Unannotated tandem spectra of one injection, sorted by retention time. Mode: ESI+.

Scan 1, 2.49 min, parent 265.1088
mz        rel_int
100.965   72
148.122   73
150.076   90
152.999   88
156.079   70
158.090   70
164.071   96
165.126   84
167.067   82
184.886   100
190.093   85
198.036   75
201.084   91
205.094   69
232.055   96
242.075   79
247.148   79
262.082   87

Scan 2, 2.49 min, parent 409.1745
mz        rel_int
124.037   34
154.096   35
186.008   36
202.033   42
209.087   38
210.046   33
211.181   36
227.121   33
233.075   37
252.098   40
279.096   33
291.094   33
332.045   39
341.243   51
348.167   33
361.294   39
385.950   36
407.188   100

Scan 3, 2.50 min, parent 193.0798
mz        rel_int
95.086    70
110.004   65
120.082   59
121.039   91
132.964   82
133.035   100
133.101   94
135.079   30
136.071   73
138.962   56
145.057   24
146.039   64
147.049   30
152.058   77
160.070   71
166.952   44
167.034   85
179.969   35

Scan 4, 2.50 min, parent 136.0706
mz        rel_int
88.018    58
90.088    26
101.013   36
129.041   34
134.054   53
136.072   100

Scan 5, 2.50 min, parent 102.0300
mz        rel_int
79.017    58
82.020    10
84.958    11
88.022    100
91.028    22
91.050    4
92.027    6
94.056    15
97.029    24
100.030   10
100.049   7
102.028   10

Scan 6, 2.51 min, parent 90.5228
mz        rel_int
78.991    5
79.017    100
79.033    13
87.000    10
88.022    78
89.001    10

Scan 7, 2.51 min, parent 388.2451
mz        rel_int
89.063    18
95.084    39
123.079   26
133.085   27
136.080   20
149.094   24
153.093   18
169.145   20
177.012   18
207.139   54
239.145   17
298.063   17
327.200   23
337.138   20
371.228   100
372.240   18
378.723   20
386.232   36

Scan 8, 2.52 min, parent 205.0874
mz        rel_int
107.052   40
109.032   39
119.050   39
152.045   43
159.123   40
162.977   37
163.962   41
164.053   41
168.121   39
170.086   43
173.016   39
173.089   41
181.114   37
182.068   51
183.078   100
186.111   41
187.030   45
189.051   36

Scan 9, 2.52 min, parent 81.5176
mz        rel_int
78.735    10
79.018    100
79.523    36
80.012    28

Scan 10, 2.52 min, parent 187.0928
mz        rel_int
95.081    28
96.088    25
105.068   26
119.979   71
121.100   29
123.077   100
124.080   25
128.973   25
129.970   26
141.091   50
143.993   27
144.040   30
146.952   30
151.095   25
153.092   26
164.109   27
169.083   73
179.121   29

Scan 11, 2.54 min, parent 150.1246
mz        rel_int
79.978    3
88.011    3
95.088    3
105.027   3
107.974   3
109.956   3
109.979   2
110.008   4
121.063   3
122.028   3
128.019   3
131.004   2
132.002   11
135.101   3
138.037   3
139.876   3
140.042   4
150.127   100

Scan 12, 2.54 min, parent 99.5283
mz        rel_int
78.499    100
80.992    24
90.524    94
96.259    90

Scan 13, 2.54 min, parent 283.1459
mz        rel_int
83.089    49
85.025    55
120.082   56
127.081   54
139.077   48
141.091   60
205.128   55
213.083   47
223.021   51
228.010   51
231.182   60
254.133   51
259.937   53
260.082   55
265.141   100
265.191   46
268.083   81
280.059   56

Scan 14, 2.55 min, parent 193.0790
mz        rel_int
104.992   17
110.968   20
112.089   20
112.988   21
114.093   26
128.066   25
129.054   15
130.999   28
133.966   22
135.035   26
136.073   24
159.055   27
160.050   23
173.065   21
180.081   21
181.065   20
186.130   33
193.081   100

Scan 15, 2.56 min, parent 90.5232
mz        rel_int
78.995    45
79.014    55
88.005    49
88.022    100
88.999    50
89.022    50

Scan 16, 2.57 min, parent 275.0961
mz        rel_int
109.098   27
137.060   26
156.078   27
159.090   94
167.072   43
168.077   28
171.099   26
184.075   43
202.086   100
203.090   40
223.134   24
231.035   28
238.185   27
241.140   37
253.103   30
259.148   25
264.054   28
275.099   72

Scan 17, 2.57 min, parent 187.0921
mz        rel_int
89.865    46
107.085   55
113.056   45
119.975   50
123.078   77
124.088   69
127.117   59
130.108   49
141.048   50
141.092   100
141.961   51
144.966   60
151.074   68
163.960   45
166.037   46
169.087   49
169.130   51
173.086   57

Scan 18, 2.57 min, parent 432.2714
mz        rel_int
89.058    24
170.093   25
177.109   61
187.092   26
188.005   30
195.056   24
197.093   25
201.117   24
270.221   24
298.130   25
301.107   27
323.107   46
327.112   24
365.071   26
409.229   24
412.129   27
413.160   24
415.254   100

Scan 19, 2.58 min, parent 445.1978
mz        rel_int
111.045   5
173.126   8
175.075   8
187.112   8
189.093   5
193.084   21
199.112   5
201.126   8
211.113   4
217.119   4
229.117   4
247.130   28
248.138   4
265.143   100
266.147   18
267.143   6
283.151   4
326.241   3

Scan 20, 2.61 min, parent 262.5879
mz        rel_int
97.030    54
123.079   48
158.992   100
167.013   53
170.118   54
176.060   52
186.073   70
191.060   49
193.079   49
199.121   46
206.070   50
218.069   54
242.074   53
242.118   49
245.037   50
251.082   85
253.056   55
260.085   54

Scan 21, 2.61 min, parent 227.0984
mz        rel_int
120.060   8
127.074   8
139.990   7
157.098   7
160.055   7
163.115   8
167.070   10
173.013   8
174.069   9
183.073   17
186.983   10
189.041   13
196.044   9
205.092   8
209.153   8
217.081   9
217.102   7
227.102   100

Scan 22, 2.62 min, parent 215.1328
mz        rel_int
112.091   63
125.095   77
125.978   68
130.099   64
139.992   70
146.056   69
154.091   74
155.107   90
155.146   69
173.073   100
180.070   72
186.929   72
189.057   70
196.136   64
197.144   82
199.020   74
202.067   78
211.060   78

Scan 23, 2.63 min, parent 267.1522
mz        rel_int
88.080    67
127.034   64
131.049   66
139.068   64
160.073   63
167.062   68
181.089   80
195.073   80
195.095   71
205.088   71
210.109   70
211.031   64
226.079   100
239.172   63
240.075   63
247.064   90
249.148   64
262.772   89

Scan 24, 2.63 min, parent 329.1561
mz        rel_int
107.049   69
139.047   16
149.095   29
171.151   17
183.071   19
219.059   17
224.105   19
257.119   16
263.069   17
269.136   100
279.088   18
283.038   19
288.106   17
298.175   17
301.055   18
306.177   20
326.188   17
327.162   17

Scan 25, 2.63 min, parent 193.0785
mz        rel_int
84.047    78
107.962   66
120.080   67
131.004   73
135.062   73
135.111   95
142.048   98
147.080   94
149.056   98
152.099   61
163.050   80
167.026   100
168.051   94
169.961   66
171.073   81
173.070   92
177.227   95
182.077   92

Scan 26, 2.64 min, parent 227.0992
mz        rel_int
86.094    69
99.040    100
121.067   68
139.072   61
145.929   62
148.120   61
149.097   66
151.108   69
154.025   72
169.089   65
173.131   72
178.057   81
185.923   65
186.929   76
187.114   68
193.058   76
198.959   65
208.026   76

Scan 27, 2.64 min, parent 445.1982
mz        rel_int
86.096    36
103.043   37
111.038   37
120.083   43
165.062   35
209.018   35
228.124   39
231.979   40
265.144   100
266.143   49
325.186   37
342.063   45
346.653   42
350.067   39
407.207   36
426.215   36
434.668   43
443.274   36

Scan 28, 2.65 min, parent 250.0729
mz        rel_int
86.093    67
98.987    51
149.097   59
178.990   58
182.996   52
184.061   65
191.103   100
193.057   65
201.007   54
205.085   64
205.117   64
207.097   57
211.068   55
221.043   60
221.923   55
223.060   52
229.087   56
231.019   59

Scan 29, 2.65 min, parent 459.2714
mz        rel_int
89.059    49
110.073   33
111.105   33
115.042   30
131.069   53
133.048   51
133.085   98
134.058   30
149.008   29
149.059   29
177.115   100
183.098   30
216.121   31
225.148   31
254.140   33
296.936   33
371.221   47
403.692   36

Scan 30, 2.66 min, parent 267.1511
mz        rel_int
98.986    89
104.054   83
111.079   84
115.997   89
123.053   97
141.096   69
149.134   84
151.116   83
152.106   87
153.055   87
207.102   87
215.066   75
225.752   89
231.125   76
233.223   73
248.078   73
249.111   70
262.788   100

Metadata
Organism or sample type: Homo sapiens
Instrument: maXis
Run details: material: hand skin swab; time: 4 months after first collection (Time2); method: maXis Impact, ESI positive; extract: ethanol-water (1:1)
Project: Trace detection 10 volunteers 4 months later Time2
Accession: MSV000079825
